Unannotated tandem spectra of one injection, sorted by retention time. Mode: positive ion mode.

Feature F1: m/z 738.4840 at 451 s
small: 97.0995	166.0976	175.0972	205.0454	291.2170	311.2896	312.2460	379.2299	396.7648	534.7692	601.0350	657.8412
medium: 133.0864	177.1122	735.9987	736.4874	736.5184
large: 738.4738

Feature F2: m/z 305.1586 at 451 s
medium: 228.8212	259.2465	282.9046	285.2828
large: 305.1578

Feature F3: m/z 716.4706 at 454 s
small: 89.0601	134.0913	227.0207	265.1581	312.2974	318.3159	333.1887	479.2411	481.2754	519.2443	558.7431
medium: 117.0933	133.0853	311.2959	582.8614	713.9838
large: 714.4830	716.4614

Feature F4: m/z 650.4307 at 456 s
small: 114.1314	133.0871	177.1116	221.1379	225.2644	254.1425	276.1588	313.3152	377.2103	378.2326	391.2021	527.3160	538.3215	551.3120	639.4273
medium: 647.9427	648.4492
large: 650.4226

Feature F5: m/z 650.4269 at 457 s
small: 89.0595	133.0839	177.1140	210.1196	225.2567	283.1721	333.1880	344.7592	364.2540	377.2166	471.3363	523.2613	639.4355	639.9368	640.4470
medium: 647.9440	648.4537
large: 650.4216

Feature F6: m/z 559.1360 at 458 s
medium: 133.0939	177.1119	188.1144	210.1898	223.0649	265.1657	269.2325	272.1478	330.8961	380.2859	430.2823	441.3036	471.3215	545.9716	552.3271	557.3790
large: 89.0599	559.1324

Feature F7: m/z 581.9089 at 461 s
large: 83.0498	87.0234	89.0596	177.1116	232.1293	269.2753	274.9903	275.1558	288.1548	313.3137	396.2997	470.8308	480.7797	488.6915	522.4402	548.3656	570.9001	577.3600

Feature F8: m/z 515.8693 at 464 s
large: 89.0620	89.0857	133.0863	166.0967	177.1085	265.1567	300.1709	322.2507	333.1837	357.3369	395.7253	410.3046	421.2751	438.0783	496.3587	505.8828	507.8477	515.8671

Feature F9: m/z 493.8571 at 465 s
large: 97.1023	133.0867	175.1007	177.1120	226.2567	311.2953	313.3002	362.1915	373.7128	375.2063	377.2103	389.7814	420.2639	431.3668	452.7926	482.2681	483.2680	485.3244

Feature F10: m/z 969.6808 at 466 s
large: 149.0919	195.1225	255.2299	281.1588	346.7902	404.1819	572.5975	599.7454	682.7195	792.1910	802.4990	869.1068	885.6777	922.0106	927.6089	936.5465	966.2144	967.6302

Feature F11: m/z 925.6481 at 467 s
small: 319.9355	321.9367	453.9436	454.9409	545.9717	566.9533	675.9825	678.9836
medium: 229.9211	433.9478	565.9670	677.9858	789.9912	790.9955	924.0128	925.6488
large: 922.0104	923.0142

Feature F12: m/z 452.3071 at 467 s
small: 435.8121	435.9233	443.8233
medium: 85.1009	198.9916	232.1302	243.1211	261.1371	320.8172	345.0061	353.3142	368.0021	418.1437	419.2545	437.2293
large: 452.3008

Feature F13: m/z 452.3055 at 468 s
medium: 133.0892	134.9954	141.1668	159.1110	204.0619	217.1208	317.9018	325.2695	337.1106	337.2109	393.2098	412.0997	432.8862	434.7858	435.2420	450.3183
large: 329.1990	452.3049

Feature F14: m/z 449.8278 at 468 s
medium: 409.3132
large: 89.0600	221.1413	311.2907	313.3065	315.7536	325.0744	390.8136	413.8133	414.7448	428.7884	430.8148	444.4054	447.2899

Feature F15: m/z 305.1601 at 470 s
medium: 158.9660	265.9960	302.1987
large: 305.1584

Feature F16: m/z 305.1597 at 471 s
small: 269.1754
medium: 162.9036	191.0712	210.8833	212.2143	253.9014	262.8926	263.8835	281.9105	286.9721
large: 111.0817	305.1583

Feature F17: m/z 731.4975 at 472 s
small: 131.0731	133.0867	198.8768	219.0761	232.9960	311.2908	323.2124	416.0315	494.8167	516.3748	572.3665	605.3937	672.0751	682.0753	697.9071	713.0598	713.1881
large: 731.4897

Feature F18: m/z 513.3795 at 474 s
medium: 401.9309	453.3472	460.7760
large: 184.8900	249.1625	381.0269	477.3824	497.3950	513.3770

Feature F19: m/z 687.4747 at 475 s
small: 140.9762	194.0462	397.0995	427.8200	483.3614	576.8511	594.9733	607.4236	617.5209	634.3766	685.0145
medium: 132.0804	252.0580	265.0347	326.8481	441.0789	605.5827
large: 687.4673

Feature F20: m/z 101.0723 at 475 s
small: 101.1711
large: 101.0711

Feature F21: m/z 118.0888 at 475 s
medium: 91.5023	100.0253
large: 118.0872

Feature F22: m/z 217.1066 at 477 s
small: 152.0125
medium: 133.9252	135.9218	153.9380	161.0938	176.9506	215.1544
large: 175.1058	217.1031

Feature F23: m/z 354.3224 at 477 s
medium: 313.3536	332.2998	333.8657	336.2250
large: 117.0761	186.8910	261.0323	304.7952	306.8667	331.3055	352.7994	354.3181

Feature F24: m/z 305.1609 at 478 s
large: 158.9637	218.8820	235.1215	245.0905	262.8342	263.9015	269.8862	281.9023

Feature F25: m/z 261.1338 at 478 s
small: 259.2825
medium: 96.0432	159.1172	183.0907	209.9505	210.9173	220.0581	220.9050	230.0097	243.9220
large: 261.1325

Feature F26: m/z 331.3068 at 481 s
small: 284.8115	316.1796
medium: 117.0719	311.1996
large: 104.0627	162.9120	261.0694	285.2648	313.2117	313.2873	331.3053

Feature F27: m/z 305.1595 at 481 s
small: 284.7149
medium: 107.0733	107.9683	222.0986	286.2852	302.9895
large: 305.1605

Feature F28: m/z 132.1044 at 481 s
medium: 86.0922	92.9489	96.9392	98.9639
large: 97.9544	111.0241	132.1008

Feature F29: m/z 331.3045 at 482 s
medium: 148.0897	168.9284	198.8592	253.2907	258.8612	283.8422	293.2662	301.0388	329.1964
large: 313.2987	314.3000	331.2999

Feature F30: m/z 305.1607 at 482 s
large: 158.9602	206.8687	218.9375

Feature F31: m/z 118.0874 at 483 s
large: 118.0868

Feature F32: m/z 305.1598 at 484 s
medium: 158.9891	238.8504	253.9298	265.8846	280.9003
large: 305.1601

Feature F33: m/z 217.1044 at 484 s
medium: 148.9585	153.9362	163.1055	193.9594	196.8834	199.1098
large: 217.1066

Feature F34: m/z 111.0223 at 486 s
large: 97.0117	97.0307	106.0179	109.0165

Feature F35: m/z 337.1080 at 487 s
medium: 133.9747	198.8600	246.8922	320.3907	321.2633
large: 187.1312	250.1402	337.1047

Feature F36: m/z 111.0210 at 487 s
large: 88.0061	97.0123	107.0197	109.0199

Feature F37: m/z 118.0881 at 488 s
medium: 117.9549	118.0352
large: 118.0876

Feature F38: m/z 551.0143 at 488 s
large: 117.9609	179.1133	190.9045	230.1497	263.9179	265.9454	303.0174	311.2801	325.2221	351.1748	377.0417	382.7455	418.8604	423.3631	477.8188	522.7609	537.5085	544.3112

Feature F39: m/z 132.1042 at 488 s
medium: 106.0108
large: 98.9628	100.9639	101.0567	111.0185	117.9589	120.0276	124.9654	128.9639

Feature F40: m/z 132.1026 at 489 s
medium: 86.1157
large: 87.1002	109.0176	116.9723	132.0992

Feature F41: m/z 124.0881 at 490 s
small: 123.9617
medium: 123.0932	124.0375
large: 124.0869

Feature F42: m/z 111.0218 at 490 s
large: 97.0091	100.0144	100.0316

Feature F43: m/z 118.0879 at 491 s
large: 118.0872

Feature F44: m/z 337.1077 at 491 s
large: 263.0388	280.9098	297.1783	308.0944	308.9060	313.8684	314.9898	321.1394	335.1999	335.2547

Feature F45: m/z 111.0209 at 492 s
medium: 100.1305
large: 97.0107	98.9600	100.0115	109.0161

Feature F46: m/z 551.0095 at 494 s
large: 119.9517	133.9737	162.8928	228.9988	266.0975	382.7426	383.9939	384.7476	438.7848	471.9778	497.4734	510.9831	536.9934	537.4874	537.5386	538.0086	538.4905	546.5131

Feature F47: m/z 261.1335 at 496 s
small: 202.8604
medium: 184.8855	228.8887	257.7762	259.2999
large: 259.1558	261.1331

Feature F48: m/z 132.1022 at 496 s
medium: 87.0534	87.0966	100.0143	101.8861	112.0205	117.9599	118.9664	119.9475	120.0251	125.9622	128.9621
large: 86.0954	106.0151	115.9685	116.9714	132.1001

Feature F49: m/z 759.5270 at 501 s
medium: 99.0786	118.0927	133.1186	188.1068	255.1460	284.8188	292.2200	311.2926	325.2654	359.0179	507.7470	508.6761	591.3143	592.9450	597.0529	664.5539	755.6992
large: 759.5307

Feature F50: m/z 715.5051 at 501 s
medium: 232.1080	284.8081	342.9047	384.7308	389.2473	392.7286	400.7332	442.6580	467.8053	478.7530	510.9751	546.6354	558.7908	569.3184	661.9537	713.4603	713.7385
large: 715.4947

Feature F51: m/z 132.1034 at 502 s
large: 85.0840	86.0948	100.9540	115.9665	116.9726	118.0246	127.9540	132.1002

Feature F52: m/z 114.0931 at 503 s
large: 111.0143	114.0911

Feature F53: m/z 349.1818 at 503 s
medium: 162.9099	284.8183	347.1718
large: 349.1841

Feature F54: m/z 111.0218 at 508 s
large: 98.9641	109.0193

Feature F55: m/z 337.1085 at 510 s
large: 132.9871	149.1487	167.0286	276.0318	278.9037	322.3125	335.1619	335.3297

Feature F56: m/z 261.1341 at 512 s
medium: 90.9758	211.9976	217.1551	220.9097
large: 261.1316

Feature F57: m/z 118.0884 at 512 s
medium: 90.0587
large: 118.0861

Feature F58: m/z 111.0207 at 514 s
large: 92.9460	109.0191

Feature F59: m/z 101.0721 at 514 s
small: 100.6465
medium: 100.5112
large: 101.0701

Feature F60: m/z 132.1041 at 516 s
medium: 91.9653
large: 86.0966	113.0157	115.9628

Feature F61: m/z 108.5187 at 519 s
large: 90.5040

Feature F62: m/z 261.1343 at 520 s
large: 90.9782	162.1016	188.0355	221.8779

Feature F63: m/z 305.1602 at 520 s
small: 162.9045	171.1125	203.8650	254.8908	258.8940	263.8809
medium: 113.0619	264.8965	281.9037
large: 305.1566

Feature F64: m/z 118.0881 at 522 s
large: 118.0866

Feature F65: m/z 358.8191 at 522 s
medium: 121.0963	169.9557	300.1325	313.1947
large: 141.1588	190.9024	222.9789	290.9088	351.8311	357.1785	357.2267

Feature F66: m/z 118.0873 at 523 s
medium: 115.9649
large: 118.0862

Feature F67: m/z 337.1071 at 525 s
medium: 101.0599	204.9585	262.8550	270.7260	270.9612	335.1711
large: 337.1040

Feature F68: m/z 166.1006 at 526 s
large: 80.9449	98.0659	124.0871	125.0790	166.0989

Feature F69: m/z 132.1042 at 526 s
medium: 118.9580	129.0382
large: 86.0971	116.9726	132.1023

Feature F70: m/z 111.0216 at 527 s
large: 95.0847	100.0071	106.0186

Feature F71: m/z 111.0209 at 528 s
large: 97.0143

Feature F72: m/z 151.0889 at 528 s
large: 108.0444	110.0716	151.0870

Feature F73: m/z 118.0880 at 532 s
medium: 117.0689
large: 118.0860

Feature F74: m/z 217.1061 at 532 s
medium: 178.0603	203.1121
large: 217.1061

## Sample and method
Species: Homo sapiens
Instrument: maXis
Extract: ethanol-water 1:1
Clinical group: healthy
Method: C18 reverse phase, ESI positive, maXis
Material: facial skin swab
Dataset: Shiseido skin samples
